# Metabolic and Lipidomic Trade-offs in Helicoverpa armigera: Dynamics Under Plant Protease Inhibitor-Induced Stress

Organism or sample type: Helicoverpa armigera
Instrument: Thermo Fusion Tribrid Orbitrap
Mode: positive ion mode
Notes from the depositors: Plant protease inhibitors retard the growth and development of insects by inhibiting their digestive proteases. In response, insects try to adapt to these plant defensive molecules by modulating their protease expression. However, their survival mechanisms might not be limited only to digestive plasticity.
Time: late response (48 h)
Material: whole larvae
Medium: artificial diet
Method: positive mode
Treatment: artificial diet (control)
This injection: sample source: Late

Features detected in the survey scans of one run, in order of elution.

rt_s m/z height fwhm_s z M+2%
620 670.562 2.3e5 13 - -
620 743.569 1.9e5 19 - -
620 613.481 1.8e5 13 - -
620 637.540 1.5e5 8 - -
620 768.496 1.4e5 10 - -
620 606.509 1.3e5 13 - -
620 713.545 1.3e5 19 - -
620 581.515 1.3e5 14 - -
620 619.530 1.2e5 10 - -
620 611.524 1.1e5 12 - -
620 644.494 1.0e5 15 - -
620 826.459 9.2e4 10 - -
620 607.513 8.7e4 12 - -
620 702.536 8.0e4 37 - -
620 555.499 7.9e4 12 - -
620 281.247 6.8e4 26 - -
620 429.089 6.3e4 37 - -
622 784.487 8.0e5 11 1 -
622 490.462 7.2e5 10 1 -
622 681.495 2.7e5 8 - -
622 758.471 2.4e5 12 - -
622 852.474 2.1e5 6 - -
622 642.603 1.5e5 8 - -
622 663.454 1.4e5 41 - -
624 573.449 1.0e6 10 1 -
624 277.216 6.7e5 22 1 -
624 582.508 3.6e5 10 - -
624 692.523 3.3e5 12 1 -
624 628.552 2.1e5 12 - -
624 655.571 2.1e5 8 - -
624 794.509 1.8e5 8 1 -
624 593.514 1.2e5 12 - -
624 622.541 1.1e5 8 - -
624 512.416 1.1e5 8 - -
624 520.472 9.4e4 8 - -
628 202.078 9.7e5 12 - -
628 599.503 7.1e5 14 - -
628 203.085 5.4e5 14 - -
628 464.143 5.2e5 16 - -
628 293.210 3.3e5 72 - -
629 1174.812 5.3e5 9 - -
629 677.523 5.2e5 13 - -
629 791.543 4.7e5 21 2 -
631 782.663 8.5e5 10 - -
631 827.612 4.9e5 14 - -
633 1183.328 5.9e5 14 - -
633 463.144 4.2e5 252 - -
634 1186.348 6.8e5 9 - -
634 727.575 6.6e5 34 1 -
636 776.119 7.8e5 21 - -
636 789.104 7.4e5 21 - -
636 724.544 5.9e5 23 - -
636 733.575 5.4e5 17 - -
636 790.117 4.4e5 14 - -
636 570.509 4.2e5 5 - -
636 1155.831 3.6e5 11 - -
638 1182.826 5.8e5 21 - -
640 604.538 3.2e5 16 - -
641 806.058 5.3e5 19 - -
643 826.606 8.4e5 12 - -
643 1155.329 5.0e5 19 - -
643 750.535 4.2e5 7 - -
645 603.534 8.5e5 16 - -
645 577.519 7.6e5 14 1 -
645 762.527 6.5e5 12 - -
645 601.481 5.2e5 11 1 -
645 1199.775 4.2e5 7 - -
645 617.514 4.2e5 18 - -
645 673.529 3.6e5 12 - -
645 940.527 2.9e5 9 - -
645 675.608 2.6e5 11 - -
645 878.574 2.4e5 14 - -
645 874.582 2.3e5 7 - -
645 748.528 2.3e5 9 - -
647 700.572 8.9e5 12 - -
647 691.576 8.3e5 12 1 -
647 801.548 8.3e5 9 1 -
647 573.449 6.9e5 11 1 -
647 885.545 6.7e5 14 - -
647 555.498 5.7e5 11 - -
647 537.488 5.4e5 14 - -
647 787.602 4.6e5 9 - -
647 369.351 4.6e5 14 - -
647 862.509 3.7e5 7 - -
647 540.581 3.5e5 11 - -
647 524.540 2.0e5 11 - -
647 299.258 1.8e5 11 - -
648 598.541 9.7e5 14 1 -
648 749.531 6.6e5 14 - -
648 631.491 5.0e5 14 1 -
648 712.488 4.1e5 9 - -
648 698.513 3.8e5 9 - -
648 504.478 2.9e5 12 - -
648 339.345 2.1e5 16 - -
648 883.599 2.0e5 9 - -
648 384.347 1.5e5 18 - -
650 792.574 8.6e5 12 1 -
650 540.567 8.4e5 7 - -
650 722.555 3.4e5 9 - -
650 540.497 3.1e5 14 - -
650 810.526 2.7e5 16 - -
650 786.563 2.4e5 9 - -
650 565.483 1.8e5 7 - -
652 760.487 1.0e6 9 1 -
652 608.525 5.8e5 12 1 -
652 584.525 4.3e5 16 1 -
652 549.488 3.6e5 11 - -
652 297.242 2.7e5 21 - -
652 607.530 2.7e5 12 - -
652 339.289 2.7e5 14 - -
652 589.482 2.2e5 19 - -
652 516.477 2.0e5 12 - -
652 305.268 1.9e5 12 - -
652 667.563 1.7e5 18 - -
652 544.281 1.6e5 11 - -
654 427.251 5.6e5 11 - -
654 786.601 4.4e5 21 - -
654 624.519 4.3e5 11 - -
654 693.578 3.2e5 16 - -
654 754.478 2.8e5 9 - -
656 447.117 1.7e5 12 - -
657 742.589 4.0e5 10 - -
657 604.369 3.0e5 11 - -
657 580.493 1.6e5 12 - -
659 726.543 7.3e5 12 1 -
659 567.498 4.2e5 14 - -
659 615.496 2.0e5 14 - -
661 593.514 1.0e6 14 - -
661 742.507 9.8e5 9 - -
661 703.611 8.1e5 12 - -
661 663.544 7.3e5 10 - -
661 786.501 5.3e5 14 1 -
661 742.488 4.5e5 7 - -
661 797.591 4.0e5 25 - -
661 704.529 1.5e5 7 - -
663 628.551 9.4e5 9 1 -
663 556.530 3.5e5 10 1 -
664 279.232 8.1e5 15 - -
664 202.078 6.2e5 29 - -
664 730.595 5.5e5 12 - -
664 707.592 5.0e5 31 - -
666 293.211 5.1e5 15 - -
666 768.590 4.0e5 19 - -
668 632.525 7.4e5 12 1 -
669 704.522 9.4e5 15 1 -
669 1172.843 5.6e5 19 2 -
669 784.495 4.9e5 26 - -
671 445.119 1.0e6 235 - -
671 705.555 8.1e5 17 1 -
671 675.543 7.2e5 20 - -
671 424.451 6.3e5 14 - -
671 1161.348 6.0e5 17 2 -
671 554.514 6.0e5 19 - -
671 536.504 4.7e5 17 - -
671 548.504 4.3e5 15 - -
673 778.109 7.6e5 21 - -
673 740.546 5.7e5 15 - -
673 781.054 4.1e5 10 - -
674 1187.363 8.6e5 19 2 -
674 1175.862 7.8e5 14 - -
674 791.145 7.4e5 24 1 -
674 758.633 6.5e5 20 - -
674 797.082 4.3e5 15 - -
676 1198.355 9.0e5 19 2 -
676 579.498 6.3e5 22 1 -
676 822.539 6.2e5 27 - -
678 688.547 9.9e5 14 - -
678 591.498 8.1e5 19 1 -
678 565.483 5.7e5 15 1 -
678 735.601 5.7e5 15 - -
678 536.165 5.3e5 7 - -
678 554.550 3.4e5 14 - -
680 720.554 6.0e5 8 - -
680 848.540 5.6e5 7 - -
680 592.567 2.9e5 12 - -
680 690.508 2.2e5 10 - -
681 874.556 9.7e5 15 1 -
681 1186.854 7.4e5 12 - -
681 594.509 4.0e5 19 - -
681 468.478 3.1e5 10 - -
681 319.284 2.7e5 43 - -
681 605.551 2.5e5 15 - -
685 611.544 4.0e5 14 - -
685 706.540 2.8e5 10 - -
687 577.519 8.1e5 10 - -
687 445.367 6.8e5 29 1 -
687 792.630 5.3e5 10 - -
687 612.556 3.8e5 9 - -
687 595.529 3.5e5 21 - -
687 692.522 3.4e5 9 - -
687 755.605 2.8e5 10 - -
687 762.503 2.4e5 8 - -
687 595.513 2.1e5 7 - -
688 790.559 9.6e5 19 1 -
688 769.584 6.3e5 14 1 -
688 828.623 6.1e5 27 - -
688 568.531 4.3e5 17 - -
688 587.465 2.7e5 21 - -
690 748.527 7.8e5 17 - -
690 640.624 5.8e5 12 - -
